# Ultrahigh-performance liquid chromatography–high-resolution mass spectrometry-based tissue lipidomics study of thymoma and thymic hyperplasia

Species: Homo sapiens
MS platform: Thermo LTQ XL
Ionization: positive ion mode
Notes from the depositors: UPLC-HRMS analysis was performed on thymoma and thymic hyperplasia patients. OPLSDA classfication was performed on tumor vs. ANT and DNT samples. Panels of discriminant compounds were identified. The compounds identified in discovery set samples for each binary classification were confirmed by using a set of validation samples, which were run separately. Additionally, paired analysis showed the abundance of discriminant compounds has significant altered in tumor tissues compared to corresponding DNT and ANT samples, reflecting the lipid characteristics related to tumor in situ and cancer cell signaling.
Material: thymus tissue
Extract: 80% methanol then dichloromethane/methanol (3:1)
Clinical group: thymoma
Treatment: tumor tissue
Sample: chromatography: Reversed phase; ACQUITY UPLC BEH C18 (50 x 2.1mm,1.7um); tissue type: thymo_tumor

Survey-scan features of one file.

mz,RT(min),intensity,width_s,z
628.328,0.50,2.1e4,6,-
291.070,0.50,1.9e4,7,-
287.248,0.50,1.8e4,5,-
311.039,0.50,1.7e4,5,-
184.094,0.52,6.0e4,4,-
177.000,0.52,5.0e4,6,-
179.175,0.52,4.3e4,5,-
185.032,0.52,3.3e4,6,-
432.278,0.52,2.9e4,7,-
257.116,0.52,2.6e4,5,-
800.011,0.52,2.4e4,8,-
422.308,0.52,2.3e4,16,-
476.304,0.52,2.2e4,4,-
338.328,0.52,2.1e4,5,-
338.334,0.52,1.5e4,17,-
273.075,0.52,1.4e4,4,-
256.176,0.52,1.3e4,11,-
672.354,0.52,1.3e4,4,-
192.024,0.52,1.3e4,4,-
792.509,0.52,1.3e4,6,-
233.164,0.52,1.2e4,8,-
207.207,0.53,1.1e5,4,-
283.742,0.53,7.9e4,15,-
190.012,0.53,6.7e4,4,-
152.022,0.53,6.7e4,6,-
105.103,0.53,5.9e4,10,-
212.957,0.53,5.4e4,6,-
541.259,0.53,4.9e4,6,1
497.241,0.53,4.3e4,5,-
151.144,0.53,4.3e4,3,-
453.215,0.53,4.3e4,5,-
388.253,0.53,3.8e4,6,-
300.201,0.53,3.8e4,10,-
292.198,0.53,3.4e4,4,-
174.938,0.53,3.0e4,4,-
207.014,0.53,2.9e4,5,-
258.900,0.53,2.8e4,6,-
196.983,0.53,2.5e4,5,-
264.844,0.53,2.4e4,4,-
285.895,0.53,2.2e4,7,-
192.015,0.53,2.2e4,4,-
162.119,0.53,2.1e4,9,-
208.973,0.53,2.0e4,7,-
297.905,0.53,1.9e4,6,-
584.301,0.53,1.9e4,4,-
244.093,0.53,1.8e4,9,-
192.040,0.53,1.8e4,5,-
280.818,0.53,1.7e4,4,-
216.063,0.53,1.5e4,12,-
208.014,0.53,1.4e4,4,-
254.020,0.53,1.2e4,4,-
103.799,0.53,1.1e4,4,-
205.097,0.55,7.0e4,8,-
198.126,0.55,5.9e4,3,-
154.072,0.55,5.6e4,9,-
275.212,0.55,3.7e4,7,-
284.099,0.55,3.7e4,9,-
150.977,0.55,3.1e4,6,-
176.005,0.55,3.1e4,6,-
282.049,0.55,2.5e4,5,-
518.323,0.55,2.4e4,5,-
261.928,0.55,2.4e4,7,-
208.884,0.55,2.3e4,7,-
541.268,0.55,2.2e4,5,-
241.105,0.55,2.2e4,4,-
322.054,0.55,2.1e4,5,-
164.117,0.55,2.1e4,9,-
358.205,0.55,1.9e4,9,-
130.086,0.55,1.9e4,23,-
966.495,0.55,1.9e4,20,-
137.070,0.55,1.7e4,11,-
207.988,0.55,1.5e4,5,-
169.058,0.55,1.3e4,4,-
180.003,0.55,1.2e4,5,-
104.116,0.56,7.4e4,9,-
104.099,0.56,7.3e4,10,-
166.951,0.56,6.7e4,6,-
207.998,0.56,6.3e4,7,-
104.115,0.56,5.4e4,11,-
274.873,0.56,5.1e4,5,-
426.146,0.56,4.9e4,4,-
218.211,0.56,3.9e4,9,-
104.121,0.56,3.7e4,10,-
404.213,0.56,3.6e4,4,-
102.055,0.56,3.5e4,8,-
222.988,0.56,2.8e4,4,-
116.068,0.56,2.3e4,8,-
150.976,0.56,2.0e4,7,-
542.212,0.56,1.8e4,4,-
245.954,0.56,1.7e4,6,-
181.961,0.56,1.5e4,4,-
196.857,0.56,1.4e4,5,-
241.626,0.56,1.4e4,17,-
117.074,0.58,9.9e4,8,-
570.244,0.58,9.1e4,5,1
198.129,0.58,6.1e4,16,-
290.847,0.58,3.4e4,7,-
105.112,0.58,3.2e4,9,-
104.125,0.58,3.1e4,10,-
218.212,0.58,2.7e4,9,-
118.088,0.58,2.1e4,10,-
453.184,0.59,7.3e4,8,-
453.152,0.59,7.2e4,9,1
453.179,0.59,6.9e4,5,-
491.281,0.59,6.5e4,5,-
811.306,0.59,4.3e4,5,1
356.262,0.59,3.0e4,7,-
213.075,0.59,2.5e4,11,-
429.556,0.59,2.3e4,20,-
262.238,0.59,2.1e4,11,-
614.270,0.59,1.8e4,5,-
618.556,0.59,1.5e4,14,-
405.209,0.61,8.8e4,6,-
400.282,0.61,8.8e4,6,1
387.179,0.61,5.7e4,8,1
200.000,0.61,3.7e4,11,-
296.256,0.61,3.5e4,4,-
312.230,0.61,3.5e4,7,-
530.272,0.61,3.5e4,6,1
209.956,0.61,2.3e4,6,-
520.325,0.61,2.2e4,8,-
546.304,0.61,2.2e4,7,-
340.282,0.61,2.1e4,7,-
225.970,0.61,1.8e4,6,-
437.198,0.61,1.8e4,5,-
589.203,0.61,1.6e4,10,-
198.051,0.61,1.2e4,7,-
476.262,0.61,1.2e4,5,-
274.288,0.62,8.0e4,10,-
198.132,0.62,5.4e4,4,-
274.241,0.62,3.4e4,4,-
274.310,0.62,3.1e4,5,-
460.276,0.62,3.1e4,10,-
113.293,0.62,1.9e4,8,-
444.307,0.62,1.9e4,5,-
694.135,0.62,1.6e4,11,-
416.214,0.63,1.1e5,7,1
246.153,0.63,6.3e4,9,-
461.271,0.63,5.9e4,9,-
770.457,0.63,5.2e4,5,1
576.314,0.63,5.0e4,9,1
437.192,0.63,4.5e4,8,1
199.998,0.63,3.4e4,5,-
406.351,0.63,2.9e4,4,-
689.490,0.63,2.3e4,6,-
870.368,0.63,2.1e4,8,-
385.353,0.63,1.9e4,6,-
710.457,0.63,1.8e4,4,-
400.288,0.63,1.7e4,9,-
688.476,0.65,9.3e4,6,1
391.352,0.65,3.5e4,6,-
600.422,0.65,2.6e4,4,-
148.057,0.65,1.6e4,11,-
453.217,0.65,1.6e4,9,-
489.120,0.65,1.5e4,7,-
846.437,0.65,1.5e4,4,-
477.281,0.65,1.4e4,4,-
644.458,0.66,5.7e4,6,-
286.310,0.66,5.7e4,6,-
316.284,0.66,4.2e4,9,-
473.118,0.66,1.7e4,13,-
221.060,0.66,1.3e4,8,-
562.262,0.66,1.3e4,6,-
499.113,0.66,1.2e4,6,-
334.294,0.66,1.2e4,8,-
644.450,0.68,9.1e4,6,1
149.064,0.68,5.9e4,18,-
274.255,0.68,4.7e4,10,-
274.247,0.68,2.9e4,7,-
275.270,0.68,2.9e4,10,-
275.284,0.68,2.8e4,10,-
435.224,0.68,2.3e4,6,-
836.503,0.68,1.9e4,10,-
618.561,0.68,1.3e4,13,-
433.252,0.68,1.2e4,4,-
345.203,0.69,4.2e4,5,-
632.906,0.69,2.5e4,5,-
397.269,0.69,2.4e4,9,-
244.264,0.69,1.9e4,8,-
610.894,0.69,1.8e4,7,2
256.264,0.69,1.7e4,7,-
116.034,0.69,1.1e4,7,-
390.362,0.69,1.1e4,5,-
668.071,0.71,3.9e4,8,1
324.274,0.71,3.7e4,5,-
489.113,0.71,2.5e4,35,-
450.203,0.71,1.3e4,4,-
556.404,0.72,8.9e4,7,2
578.417,0.72,5.8e4,6,2
390.357,0.72,4.8e4,5,-
522.842,0.72,4.7e4,6,2
263.222,0.72,4.6e4,5,-
566.868,0.72,3.9e4,7,2
544.855,0.72,3.8e4,7,2
600.430,0.72,3.5e4,6,2
126.102,0.72,2.2e4,16,-
589.382,0.72,2.2e4,4,-
1044.679,0.72,1.8e4,6,-
940.630,0.72,1.7e4,4,-
546.280,0.72,1.4e4,8,-
